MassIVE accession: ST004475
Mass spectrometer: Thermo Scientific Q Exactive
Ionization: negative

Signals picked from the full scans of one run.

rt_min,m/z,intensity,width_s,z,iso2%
3.95,167.010,4.1e5,37,-,-
3.96,183.005,4.2e5,45,-,-
4.18,125.900,2.1e6,7,-,-
4.20,126.905,4.9e5,4,-,-
4.23,125.900,2.7e6,3,-,-
4.29,125.900,2.7e6,4,-,-
4.32,225.015,6.4e5,32,-,-
4.39,105.017,1.9e6,49,-,-
4.39,104.021,9.0e5,50,-,-
4.39,120.035,4.4e5,179,-,-
4.42,119.976,3.8e6,31,-,-
4.42,165.038,5.3e5,42,-,-
4.43,116.072,2.8e7,16,1,-
4.43,117.075,1.5e6,16,1,-
4.43,119.017,6.7e5,22,-,-
4.43,126.905,6.1e5,13,-,-
4.43,79.957,5.8e5,17,-,-
4.45,179.038,4.3e5,19,1,-
4.46,114.936,4.2e5,45,-,-
4.51,146.908,6.4e5,59,-,-
4.52,146.966,1.8e6,42,-,-
4.69,136.863,7.5e5,38,-,-
4.77,136.863,7.7e5,2,-,-
5.15,114.936,4.9e5,4,-,-
5.16,92.034,1.7e6,34,-,-
5.16,149.055,5.8e5,35,-,-
5.17,185.076,8.4e6,34,-,-
5.17,125.900,7.1e6,29,-,-
5.17,134.866,6.2e6,50,-,-
5.17,132.868,5.8e6,50,-,-
5.17,127.897,1.4e6,30,-,-
5.17,118.041,1.4e6,34,-,-
5.17,74.024,1.1e6,34,1,-
5.17,105.038,7.2e5,34,-,-
5.18,248.072,6.0e6,38,-,-
5.18,221.053,4.1e6,11,-,-
5.18,379.145,3.6e6,11,-,-
5.18,223.050,1.3e6,11,-,-
5.18,167.066,9.0e5,33,-,-
5.18,378.149,8.9e5,11,-,-
5.18,116.973,4.8e5,19,-,-
5.19,245.097,3.8e6,32,-,-
5.19,123.049,7.9e5,33,-,-
5.22,86.000,2.5e6,170,1,-
5.22,114.936,5.6e5,9,1,-
5.23,123.902,9.0e6,30,1,-
5.32,105.990,1.8e6,102,-,-
5.36,140.963,4.4e5,9,-,-
5.39,129.056,7.0e5,186,-,-
5.39,141.070,4.2e5,9,-,-
5.42,142.020,1.6e6,92,-,-
5.42,234.976,5.3e5,52,-,-
5.42,140.963,4.5e5,6,1,-
5.44,223.020,6.9e5,32,1,-
5.45,136.863,1.5e6,44,-,-
5.46,217.003,2.3e6,30,-,-
5.46,155.874,9.7e5,62,-,-
5.46,201.025,6.2e5,29,1,15
5.50,117.019,1.4e6,26,1,-
5.50,141.070,4.4e5,6,1,-
5.51,180.924,8.6e5,62,-,-
5.51,87.009,6.2e5,182,-,-
5.51,114.936,4.7e5,3,-,-
5.52,140.964,4.1e5,2,-,-
5.53,281.108,3.2e6,2,1,-
5.53,126.905,7.4e5,56,-,-
5.53,263.097,1.4e7,2,1,4
5.53,147.068,3.1e6,2,1,-
5.53,147.947,2.1e6,3,1,41
5.53,233.087,1.5e6,2,1,-
5.53,103.957,6.6e5,3,-,-
5.56,156.928,4.6e6,5,-,-
5.58,310.934,7.5e5,7,1,21
5.58,408.911,6.2e5,7,1,-
5.59,156.991,4.1e8,9,1,8
5.59,352.945,2.7e7,6,1,21
5.59,254.968,2.3e7,7,1,15
5.59,450.922,9.7e6,6,1,25
5.59,548.898,2.8e6,5,1,37
5.59,142.975,2.1e6,9,1,9
5.59,646.876,9.5e5,5,1,47
5.59,132.946,9.4e5,7,1,33
5.59,356.941,4.1e5,5,1,-
5.60,143.970,6.9e5,9,-,-
5.60,116.072,6.0e5,11,-,-
5.62,157.053,3.9e6,2,-,-
5.62,434.948,1.2e6,9,-,-
5.62,532.924,4.6e5,7,1,-
5.63,156.928,3.9e6,6,1,7
5.63,336.971,2.4e6,10,1,14
5.64,157.054,4.8e6,9,-,-
5.70,216.028,6.9e5,4,1,-
5.71,119.017,6.9e5,7,-,-
5.71,147.947,2.1e6,7,1,47
5.71,103.957,7.3e5,7,-,-
5.72,83.025,2.1e6,5,-,-
5.72,156.928,1.1e6,3,-,-
5.72,126.905,8.9e5,3,-,-
5.73,75.008,1.2e6,7,-,-
5.73,89.024,9.4e5,13,1,-
5.73,157.054,8.9e5,3,-,-
5.74,123.902,3.8e6,3,1,29
5.74,119.035,3.5e6,123,-,-
5.74,86.000,1.8e6,5,-,-
5.74,105.989,1.5e6,5,-,-
5.74,132.868,8.9e5,2,-,-
5.74,182.988,7.6e5,9,-,-
5.74,112.986,6.5e5,6,-,-
5.74,114.936,5.7e5,5,-,-
5.74,127.897,5.3e5,3,-,-
5.74,146.908,5.1e5,3,-,-
5.74,134.865,4.7e5,2,-,-
5.75,118.051,3.4e6,6,1,-
5.75,126.905,9.8e5,2,-,-
5.75,141.070,7.1e5,2,-,-
5.75,105.017,6.6e5,4,-,-
5.77,238.994,3.0e6,3,-,-
5.77,179.038,8.6e5,3,-,-
5.78,320.997,4.9e6,3,1,6
5.78,403.000,3.4e6,3,1,7
5.78,485.003,2.2e6,3,1,-
5.78,200.054,2.0e6,4,1,-
5.78,567.006,1.4e6,3,1,-
5.78,143.991,1.4e6,3,-,-
5.78,649.009,8.7e5,2,1,-
5.79,731.012,4.7e5,4,-,-
5.80,141.070,1.1e7,4,-,-
5.80,127.997,1.9e6,15,-,-
5.80,116.973,1.4e6,12,-,-
5.80,222.915,7.2e5,3,-,-
5.80,99.006,6.8e5,5,-,-
5.80,304.855,6.4e5,3,-,-
5.81,143.021,7.8e6,21,1,-
5.81,127.001,3.6e6,22,1,-
5.81,223.126,1.7e6,5,1,-
5.82,140.965,2.6e6,2,1,-
5.82,305.193,1.7e6,5,1,-
5.82,142.022,1.0e6,4,-,-
5.83,387.268,1.1e6,5,1,-
5.83,291.007,9.9e5,15,1,-
5.83,373.010,8.6e5,10,-,-
5.83,209.004,8.3e5,14,-,-
5.83,140.998,7.8e5,4,-,-
5.83,469.352,5.6e5,5,-,-
5.84,387.026,1.6e8,12,-,-
5.84,469.029,9.2e7,12,-,-
5.84,715.038,2.3e7,9,1,5
5.84,797.041,1.1e7,9,1,-
5.84,552.035,8.3e6,10,-,-
5.84,634.039,5.7e6,10,1,-
5.84,389.030,3.1e6,13,-,-
5.84,471.033,2.5e6,10,-,-
5.84,920.044,1.9e6,6,-,-
5.84,674.037,1.1e6,8,2,-
5.85,305.023,2.3e8,15,1,2
5.85,386.782,1.3e6,6,1,-
5.85,468.704,6.4e5,6,-,-
5.85,809.022,4.2e5,14,-,-
5.86,140.963,1.1e7,5,1,-
5.86,222.913,1.9e6,6,-,-
5.87,551.032,5.8e7,11,-,-
5.87,633.035,3.6e7,10,-,-
5.87,470.032,1.2e7,12,-,-
5.87,879.044,6.8e6,8,1,7
5.87,961.046,3.5e6,7,1,7
5.87,838.042,2.2e6,7,2,-
5.87,756.040,2.2e6,6,1,-
5.87,225.024,2.2e6,16,-,-
5.87,553.036,1.7e6,9,1,-
5.87,756.541,9.1e5,8,2,-
5.87,715.539,8.5e5,5,-,-
5.87,768.020,5.5e5,15,-,-
5.88,388.029,1.8e7,12,-,-
5.88,797.542,1.1e6,8,1,-
5.88,879.545,1.1e6,6,2,-
5.88,920.546,8.7e5,7,-,-
5.88,961.548,7.2e5,6,2,-
5.88,727.019,6.2e5,15,1,-
5.88,455.014,4.4e5,11,-,-
5.88,850.022,4.1e5,11,-,-
5.89,223.020,1.9e8,17,1,-
5.89,387.270,1.1e6,8,1,-
5.89,469.355,6.1e5,7,-,-
5.90,141.017,9.0e8,21,1,-
5.90,305.194,1.9e6,11,1,-
5.93,645.016,4.4e5,14,-,-
5.95,386.781,8.0e5,7,-,-
5.96,140.963,9.9e6,4,-,-
5.96,304.851,1.4e6,8,-,-
5.97,141.072,3.3e6,4,-,-
5.97,99.006,6.2e5,4,-,-
5.98,143.991,1.1e6,6,-,-
5.98,364.060,8.0e5,14,-,-
5.98,410.987,7.6e5,13,-,-
5.98,509.021,6.6e5,12,-,-
5.98,446.063,5.9e5,14,1,-
5.98,686.017,4.4e5,16,-,-
5.98,985.007,4.1e5,10,-,-
5.98,223.129,4.1e5,3,-,-
5.99,200.054,3.8e6,16,-,-
5.99,140.998,9.4e5,4,-,-
5.99,282.057,8.5e5,14,-,-
5.99,738.999,6.5e5,14,1,-
6.00,656.996,9.0e5,12,1,-
6.00,389.291,5.5e5,31,-,-
6.00,141.041,4.4e5,8,-,-
6.01,345.015,2.6e6,13,1,-
6.01,574.993,9.2e5,15,1,-
6.01,821.002,5.8e5,15,1,-
6.01,903.005,5.4e5,17,-,-
6.02,427.018,1.3e6,20,-,-
6.02,116.973,1.1e6,8,-,-
6.02,492.990,6.6e5,16,-,-
6.02,140.998,5.8e5,6,-,-
6.02,140.993,5.0e5,6,-,-
6.02,130.087,5.0e5,13,-,-
6.03,263.012,1.9e6,15,-,-
6.03,127.997,1.7e6,8,-,-
6.03,99.006,8.2e5,4,-,-
6.03,142.074,4.4e5,8,-,-
6.03,143.991,1.6e6,3,-,-
6.05,140.963,8.4e6,5,1,-
6.05,119.017,1.0e6,5,-,-
6.05,222.914,9.6e5,3,1,-
6.05,304.854,7.3e5,3,1,-
6.06,181.009,1.4e6,17,-,-
6.07,141.072,1.2e6,3,-,-
6.08,141.070,8.0e6,7,1,-
6.09,75.008,9.3e5,11,-,-
6.09,83.025,7.1e5,6,-,-
6.12,140.964,6.9e6,8,-,-
6.12,103.957,5.5e5,6,-,-
6.12,299.006,4.4e5,23,-,-
6.14,119.017,1.7e6,7,1,4
6.14,123.902,5.3e5,4,-,-
6.15,129.056,4.9e5,11,-,-
6.16,141.071,3.9e6,5,-,-
6.16,118.051,3.0e6,25,1,-
6.16,179.038,1.3e6,10,1,5
6.16,156.028,8.4e5,7,-,-
6.17,143.991,3.3e6,7,-,-
6.17,203.028,1.1e6,3,1,-
6.17,227.065,6.7e5,5,1,-
6.19,126.905,1.2e6,5,-,-
6.19,105.955,4.3e5,6,-,-
6.21,147.946,2.9e6,32,1,47
6.22,140.964,2.5e6,4,1,-
6.22,125.899,1.0e6,4,-,-
6.23,114.936,1.3e6,5,1,-
6.24,146.966,7.7e6,6,-,-
6.24,156.991,2.1e6,30,-,-
6.25,74.024,9.1e5,17,-,-
6.25,105.955,4.5e5,5,-,-
6.26,141.071,2.0e6,8,-,-
6.26,105.017,1.5e6,19,-,-
6.27,104.021,7.5e5,19,-,-
6.27,165.038,4.7e5,18,-,-
6.28,134.866,5.3e5,4,-,-
6.29,103.957,9.4e5,31,-,-
6.31,160.935,4.9e5,15,-,-
6.34,105.955,4.5e5,22,-,-
6.35,201.025,7.0e5,25,-,-
6.36,140.964,8.8e5,3,-,-
6.36,116.935,7.3e5,83,-,-
6.37,114.936,1.6e6,83,-,-
6.39,140.963,1.0e6,6,-,-
6.40,145.062,5.9e6,18,-,-
6.40,86.000,1.8e6,69,-,-
6.42,140.964,9.6e5,6,-,-
6.43,195.051,1.9e6,10,1,2
6.43,141.071,1.1e6,5,-,-
6.44,171.958,1.2e6,73,-,-
6.44,141.070,8.5e5,3,-,-
6.44,173.956,5.6e5,71,-,-
6.44,87.009,4.7e5,170,-,-
6.44,145.051,4.5e5,12,-,-
6.46,217.003,2.9e6,25,1,-
6.46,127.897,2.4e6,81,1,-
6.46,180.923,1.0e6,15,-,-
6.47,123.902,1.6e7,81,1,78
6.47,146.908,1.3e6,82,1,44
6.47,136.863,1.2e6,12,-,-
6.47,141.071,8.5e5,7,-,-
6.48,75.008,1.2e6,44,-,-
6.49,134.866,5.4e6,12,-,-
6.49,155.874,1.2e6,12,-,-
6.50,132.868,5.2e6,16,-,-
6.51,223.798,1.4e6,25,1,43
6.51,221.800,9.9e5,29,-,-
6.55,104.035,2.7e6,25,1,1
6.55,214.833,5.4e5,35,-,-
6.55,247.843,4.5e5,11,-,-
6.57,245.845,4.7e5,11,-,-
6.58,145.014,1.2e7,6,1,1
6.58,101.024,2.8e6,7,1,-
6.59,133.014,1.5e7,21,1,1
6.59,141.071,4.5e5,5,-,-
6.64,146.046,5.0e6,13,-,-
6.64,102.056,5.9e5,14,1,-
6.65,140.964,4.8e5,5,-,-
6.66,141.071,4.9e5,6,-,-
6.69,212.835,6.2e5,67,-,-
6.73,115.004,3.2e6,12,1,-
6.74,140.963,4.9e5,10,-,-
6.76,141.070,4.7e5,2,-,-
6.77,316.117,2.1e6,14,1,1
6.78,242.080,7.5e5,16,1,-
6.81,141.071,4.8e5,4,-,-
6.85,131.083,4.2e5,20,-,-
6.86,141.071,4.2e5,6,-,-
6.86,131.035,4.2e5,50,1,-
6.88,140.964,4.4e5,2,1,-
6.92,251.071,1.6e6,6,1,4
6.97,136.863,7.1e5,31,-,-
6.98,141.070,4.4e5,8,-,-
7.05,140.964,4.3e5,4,-,-
7.08,214.049,2.2e6,18,1,1
7.09,188.056,2.6e6,6,1,-
7.09,141.071,4.4e5,7,-,-
7.10,140.963,4.2e5,4,-,-
7.15,401.130,8.8e5,21,1,-
7.19,105.017,5.8e5,120,-,-
7.20,117.020,8.1e6,8,1,1
7.20,179.056,1.1e6,20,-,-
7.20,73.029,8.4e5,24,1,-
7.22,239.077,7.8e5,19,1,-
7.23,141.071,4.2e5,9,-,-
7.24,140.963,4.2e5,8,-,-
7.25,147.030,9.8e5,10,1,-
7.48,168.028,6.8e5,16,1,-
7.50,146.046,1.6e7,11,1,1
7.50,102.056,1.9e6,11,1,-
7.50,128.035,1.7e6,11,1,-
7.50,147.049,8.8e5,12,1,2
7.53,98.025,5.7e6,14,1,1
7.59,132.965,4.1e5,6,-,-
7.60,307.080,7.2e5,7,-,-
7.63,133.014,4.0e7,16,1,1
7.63,306.077,6.9e6,16,-,-
7.63,328.058,6.0e5,17,-,-
7.65,115.004,2.6e6,17,-,-
7.68,132.965,5.4e5,6,-,-
7.84,132.030,8.4e5,33,-,-
7.86,114.936,8.1e5,5,-,-
7.95,160.061,4.5e5,14,1,-
7.99,114.936,8.5e5,11,-,-
8.14,182.988,7.4e5,562,-,-
8.16,103.004,8.4e5,66,1,-
8.23,114.936,9.6e5,11,-,-
8.27,141.071,4.2e5,6,1,-
8.29,121.030,2.3e6,60,-,-
8.29,114.936,9.0e5,4,-,-
8.36,114.936,8.4e5,5,-,-
8.36,223.798,4.8e5,61,-,-
8.36,141.070,4.2e5,4,-,-
8.38,221.800,4.1e5,66,-,-
8.39,140.963,4.1e5,9,-,-
8.40,96.960,8.1e6,7,-,-
8.41,173.009,8.1e5,7,1,-
8.41,134.865,5.6e5,72,-,-
8.61,382.550,5.5e5,7,1,-
8.65,171.006,4.8e5,10,-,-
8.74,662.102,9.2e5,8,1,5
8.79,217.003,2.1e6,58,-,-
8.85,132.868,1.2e6,66,-,-
8.92,147.947,1.5e6,65,1,45
8.92,173.009,1.4e6,7,1,-
8.92,129.019,4.4e5,9,-,-
8.93,103.957,5.0e5,68,-,-
8.94,565.048,6.6e5,6,1,5
8.98,99.926,9.4e5,27,-,-
8.98,143.916,7.9e5,25,-,-
9.05,134.895,4.3e5,17,-,-
9.09,116.929,2.4e6,20,-,-
9.09,275.125,5.5e5,7,1,-
9.12,160.936,7.9e5,18,-,-
9.13,114.936,8.9e5,68,-,-
9.14,158.939,1.1e6,31,-,-
9.19,147.030,6.7e5,24,1,-
9.20,426.022,1.0e6,12,1,-
9.29,252.486,4.7e5,6,-,-
9.32,94.981,5.8e5,173,-,-
9.40,191.020,1.3e7,5,1,1
9.40,111.009,1.0e6,5,1,-
9.41,96.961,1.3e6,2,-,-
9.41,184.986,9.6e5,12,1,-
9.45,97.000,1.4e6,4,-,-
9.47,88.988,1.2e6,22,-,-
9.48,96.961,2.0e6,2,-,-
9.49,78.936,4.9e5,3,-,-
9.50,96.939,1.8e6,5,-,-
9.50,125.900,1.5e6,29,-,-
9.51,178.973,1.6e6,39,-,-
9.51,314.905,5.9e5,18,-,-
9.54,194.946,1.7e7,16,1,2
9.54,390.900,9.7e5,15,-,-
9.54,158.925,7.3e5,16,-,-
9.55,96.970,1.2e8,22,1,1
9.55,78.959,3.0e7,23,1,1
9.55,176.936,8.4e6,16,1,-
